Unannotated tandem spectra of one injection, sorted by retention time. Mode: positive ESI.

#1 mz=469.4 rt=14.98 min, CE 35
+++ [> 40 %]: 235.2 / 321.1 / 340.3 / 402.5 / 451.0
++ [10–40 %]: 422.9 / 424.0 / 427.0 / 450.1 / 452.0

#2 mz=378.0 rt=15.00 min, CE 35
+++ [> 40 %]: 309.9
++ [10–40 %]: 309.0 / 311.0
+ [≤ 10 %]: 308.0

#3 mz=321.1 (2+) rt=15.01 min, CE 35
+++ [> 40 %]: 130.0 / 256.6 / 312.5 / 383.1 / 512.1
++ [10–40 %]: 257.4 / 289.6 / 313.5 / 384.3 / 513.1

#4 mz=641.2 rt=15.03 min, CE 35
+++ [> 40 %]: 383.1 / 512.1
++ [10–40 %]: 384.0 / 513.2 / 623.2
+ [≤ 10 %]: 494.1 / 624.2

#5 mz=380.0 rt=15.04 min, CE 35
+++ [> 40 %]: 311.9
++ [10–40 %]: 310.0 / 310.9 / 312.9

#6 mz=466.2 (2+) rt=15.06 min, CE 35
+++ [> 40 %]: 757.3
++ [10–40 %]: 175.1 / 280.6 / 281.3 / 336.4 / 340.3 / 345.4 / 457.5 / 543.2 / 758.4

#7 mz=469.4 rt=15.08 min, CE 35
+++ [> 40 %]: 402.6
++ [10–40 %]: 235.1 / 241.2 / 281.0 / 281.8 / 340.3 / 341.4 / 345.9 / 401.8 / 458.5

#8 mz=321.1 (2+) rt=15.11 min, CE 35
+++ [> 40 %]: 130.1 / 256.7 / 312.7 / 383.1 / 512.1
++ [10–40 %]: 257.7 / 289.7 / 312.1 / 384.2 / 552.2

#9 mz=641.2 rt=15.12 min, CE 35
+++ [> 40 %]: 383.1 / 512.1
++ [10–40 %]: 384.1 / 513.1 / 623.1
+ [≤ 10 %]: 494.2 / 624.2

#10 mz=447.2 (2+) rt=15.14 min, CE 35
+++ [> 40 %]: 321.2

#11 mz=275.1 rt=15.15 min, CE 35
+++ [> 40 %]: 185.1 / 193.2 / 221.0 / 229.2 / 239.1
++ [10–40 %]: 161.2 / 251.6 / 254.2 / 256.0 / 257.0

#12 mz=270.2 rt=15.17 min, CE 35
+++ [> 40 %]: 252.9
+ [≤ 10 %]: 253.9

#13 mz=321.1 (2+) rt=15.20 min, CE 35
+++ [> 40 %]: 130.0 / 256.7 / 312.5 / 383.0 / 512.1
++ [10–40 %]: 247.6 / 289.8 / 313.4 / 384.0 / 552.2

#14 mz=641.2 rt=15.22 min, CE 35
+++ [> 40 %]: 383.1 / 512.1
++ [10–40 %]: 384.1 / 513.1 / 623.2
+ [≤ 10 %]: 494.2 / 624.1

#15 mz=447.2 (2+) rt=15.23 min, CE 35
+++ [> 40 %]: 321.1
+ [≤ 10 %]: 321.7

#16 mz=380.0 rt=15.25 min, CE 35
+++ [> 40 %]: 311.0 / 311.9
++ [10–40 %]: 310.0 / 312.9

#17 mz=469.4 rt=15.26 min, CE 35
+++ [> 40 %]: 321.2 / 340.2 / 341.4
++ [10–40 %]: 306.0 / 322.2 / 342.2 / 374.3 / 451.0
+ [≤ 10 %]: 235.3 / 452.2

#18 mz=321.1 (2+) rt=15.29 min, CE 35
+++ [> 40 %]: 130.0 / 256.5 / 312.4 / 383.1 / 512.1
++ [10–40 %]: 257.2 / 289.7 / 313.4 / 384.1 / 552.2

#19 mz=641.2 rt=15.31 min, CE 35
+++ [> 40 %]: 383.1 / 512.1
++ [10–40 %]: 384.1 / 513.2 / 623.1
+ [≤ 10 %]: 494.1 / 624.3

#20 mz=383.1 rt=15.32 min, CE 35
+++ [> 40 %]: 263.1 / 365.1
++ [10–40 %]: 203.2 / 221.1 / 245.1 / 314.0 / 347.1 / 366.1
+ [≤ 10 %]: 217.2 / 264.1

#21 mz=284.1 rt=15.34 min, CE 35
+++ [> 40 %]: 152.1 / 240.2
++ [10–40 %]: 238.2 / 266.2
+ [≤ 10 %]: 153.1 / 194.1 / 196.2 / 201.1 / 222.1 / 241.2

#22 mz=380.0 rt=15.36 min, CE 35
+++ [> 40 %]: 311.0 / 312.0
++ [10–40 %]: 310.0 / 313.0

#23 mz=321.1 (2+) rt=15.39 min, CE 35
+++ [> 40 %]: 130.1 / 256.7 / 312.5 / 383.1 / 512.1
++ [10–40 %]: 257.7 / 289.7 / 384.2 / 513.1 / 552.3

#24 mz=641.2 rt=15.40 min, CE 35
+++ [> 40 %]: 383.1 / 512.1
++ [10–40 %]: 384.2 / 513.1 / 623.1
+ [≤ 10 %]: 624.2

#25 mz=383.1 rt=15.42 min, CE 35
+++ [> 40 %]: 263.0 / 365.2
++ [10–40 %]: 203.1 / 221.1 / 245.1 / 314.0 / 347.1 / 348.2 / 366.3
+ [≤ 10 %]: 264.0

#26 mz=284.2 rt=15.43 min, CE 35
+++ [> 40 %]: 240.2
++ [10–40 %]: 152.1 / 194.1 / 196.2 / 201.1 / 238.1 / 241.1 / 266.2
+ [≤ 10 %]: 222.1 / 239.3

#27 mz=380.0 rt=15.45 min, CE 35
+++ [> 40 %]: 310.9 / 311.9
++ [10–40 %]: 309.9 / 313.0

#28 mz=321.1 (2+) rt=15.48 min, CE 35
+++ [> 40 %]: 130.0 / 256.7 / 312.5 / 383.1 / 512.1
++ [10–40 %]: 289.6 / 313.5 / 384.0 / 513.1
+ [≤ 10 %]: 423.2

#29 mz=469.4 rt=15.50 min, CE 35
+++ [> 40 %]: 221.1
++ [10–40 %]: 203.1 / 235.2 / 422.0 / 451.0
+ [≤ 10 %]: 175.1 / 204.2 / 222.1 / 424.0 / 426.7

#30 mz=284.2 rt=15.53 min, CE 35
+++ [> 40 %]: 240.2
++ [10–40 %]: 194.1 / 196.2 / 201.1 / 238.2 / 241.1 / 266.2
+ [≤ 10 %]: 222.1 / 239.3 / 267.3

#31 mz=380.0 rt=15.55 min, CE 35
+++ [> 40 %]: 310.9 / 311.9
++ [10–40 %]: 309.9 / 312.9

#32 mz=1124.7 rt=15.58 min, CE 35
+++ [> 40 %]: 1065.6 / 1066.6
++ [10–40 %]: 1067.6 / 1105.7 / 1106.6
+ [≤ 10 %]: 994.6 / 995.7 / 1068.6 / 1095.6 / 1107.7

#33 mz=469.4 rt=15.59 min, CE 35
+++ [> 40 %]: 203.0 / 221.2 / 235.3 / 329.9 / 421.9 / 423.0 / 424.0 / 427.0 / 450.0 / 451.0

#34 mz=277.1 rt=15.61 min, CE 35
+++ [> 40 %]: 148.0
++ [10–40 %]: 130.1 / 140.1 / 158.1 / 184.0 / 237.1 / 259.0
+ [≤ 10 %]: 202.1 / 234.1 / 258.2

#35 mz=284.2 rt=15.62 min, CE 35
+++ [> 40 %]: 240.2
++ [10–40 %]: 194.2 / 201.2 / 238.2 / 241.2 / 266.1
+ [≤ 10 %]: 196.2 / 222.1 / 239.2 / 267.1

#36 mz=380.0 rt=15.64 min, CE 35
+++ [> 40 %]: 311.0 / 312.0
++ [10–40 %]: 310.0 / 313.0

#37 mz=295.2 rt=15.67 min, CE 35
+++ [> 40 %]: 249.0
++ [10–40 %]: 250.0 / 278.2

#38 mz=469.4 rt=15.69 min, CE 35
+++ [> 40 %]: 306.1 / 329.4 / 422.0 / 423.1 / 424.2 / 426.7 / 450.2
++ [10–40 %]: 297.2 / 428.6 / 451.1

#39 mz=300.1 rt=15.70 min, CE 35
+++ [> 40 %]: 185.0 / 242.0 / 273.2 / 283.2
++ [10–40 %]: 236.2 / 239.6 / 254.2 / 255.1 / 281.1 / 282.2

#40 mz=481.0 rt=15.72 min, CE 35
+++ [> 40 %]: 440.0
++ [10–40 %]: 437.9 / 439.0 / 441.0 / 457.5
+ [≤ 10 %]: 455.5 / 456.7

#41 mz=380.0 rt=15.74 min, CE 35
+++ [> 40 %]: 311.9
++ [10–40 %]: 310.0 / 310.9 / 312.9

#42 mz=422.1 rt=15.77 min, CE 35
+++ [> 40 %]: 260.1
++ [10–40 %]: 171.1
+ [≤ 10 %]: 261.2 / 404.1

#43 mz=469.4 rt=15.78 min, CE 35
+++ [> 40 %]: 235.2 / 297.1 / 409.0 / 421.9 / 422.9 / 424.0 / 427.0 / 450.2 / 451.0 / 459.0

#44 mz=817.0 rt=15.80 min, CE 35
+++ [> 40 %]: 438.0 / 439.9
++ [10–40 %]: 343.9 / 345.9 / 439.2 / 441.1 / 442.0 / 457.4 / 534.0
+ [≤ 10 %]: 347.9

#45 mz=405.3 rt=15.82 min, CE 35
+++ [> 40 %]: 157.1 / 249.0
++ [10–40 %]: 128.0 / 387.0
+ [≤ 10 %]: 126.1 / 173.1 / 388.2

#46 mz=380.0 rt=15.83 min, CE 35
+++ [> 40 %]: 312.0
++ [10–40 %]: 310.0 / 311.0 / 313.0
+ [≤ 10 %]: 269.5

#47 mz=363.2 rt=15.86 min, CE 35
+++ [> 40 %]: 157.0
++ [10–40 %]: 126.0
+ [≤ 10 %]: 128.0 / 158.0

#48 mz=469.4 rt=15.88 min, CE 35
+++ [> 40 %]: 409.0 / 410.0
++ [10–40 %]: 235.2 / 245.1 / 246.1 / 307.1 / 390.9 / 421.6 / 450.1 / 451.1

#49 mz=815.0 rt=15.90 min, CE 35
+++ [> 40 %]: 437.9 / 439.9
++ [10–40 %]: 242.1 / 344.1 / 346.0 / 439.0 / 442.0 / 457.4 / 532.1 / 534.0

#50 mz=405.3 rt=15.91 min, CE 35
+++ [> 40 %]: 157.1 / 249.1
++ [10–40 %]: 128.1
+ [≤ 10 %]: 126.1 / 158.1 / 173.1 / 250.0 / 387.0

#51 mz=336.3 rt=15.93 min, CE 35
+++ [> 40 %]: 249.0
+ [≤ 10 %]: 130.2 / 173.2 / 250.0 / 319.3

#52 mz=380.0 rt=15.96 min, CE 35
+++ [> 40 %]: 310.9 / 311.9
++ [10–40 %]: 309.9 / 312.9
+ [≤ 10 %]: 269.8

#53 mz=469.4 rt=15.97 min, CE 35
+++ [> 40 %]: 159.1 / 235.1 / 279.2 / 340.1 / 409.0 / 421.9 / 427.2 / 449.9 / 450.9 / 452.0

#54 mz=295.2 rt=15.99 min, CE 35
+++ [> 40 %]: 249.1
++ [10–40 %]: 250.1 / 278.1
+ [≤ 10 %]: 88.0

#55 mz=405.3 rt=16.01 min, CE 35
+++ [> 40 %]: 157.0 / 249.0
++ [10–40 %]: 128.0
+ [≤ 10 %]: 126.0 / 158.0 / 173.0 / 386.4 / 387.1

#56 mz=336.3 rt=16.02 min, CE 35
+++ [> 40 %]: 249.0
+ [≤ 10 %]: 130.1 / 173.0 / 250.1

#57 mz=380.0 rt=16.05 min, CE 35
+++ [> 40 %]: 311.0 / 312.0
++ [10–40 %]: 310.0 / 313.0

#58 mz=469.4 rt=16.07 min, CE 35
+++ [> 40 %]: 235.3 / 450.1 / 451.2
++ [10–40 %]: 279.2 / 297.2 / 380.8 / 423.0 / 424.0 / 427.1 / 452.1

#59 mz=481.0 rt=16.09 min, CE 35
+++ [> 40 %]: 440.0
++ [10–40 %]: 438.0 / 439.2 / 441.1 / 457.6
+ [≤ 10 %]: 455.6 / 456.7 / 458.5

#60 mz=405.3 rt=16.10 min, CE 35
+++ [> 40 %]: 157.0 / 249.1 / 387.0
++ [10–40 %]: 128.0 / 242.1 / 386.4
+ [≤ 10 %]: 126.1 / 173.1 / 388.1 / 395.0

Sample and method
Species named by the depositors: Lotus japonicus
MS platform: LTQ-FT (Thermo Fisher Scientific)
Sample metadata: organism: Lotus japonicus; ecotype: B-129; tissue: stem
Dataset: Metabolic profiling of flavonoids in Lotus japonicus
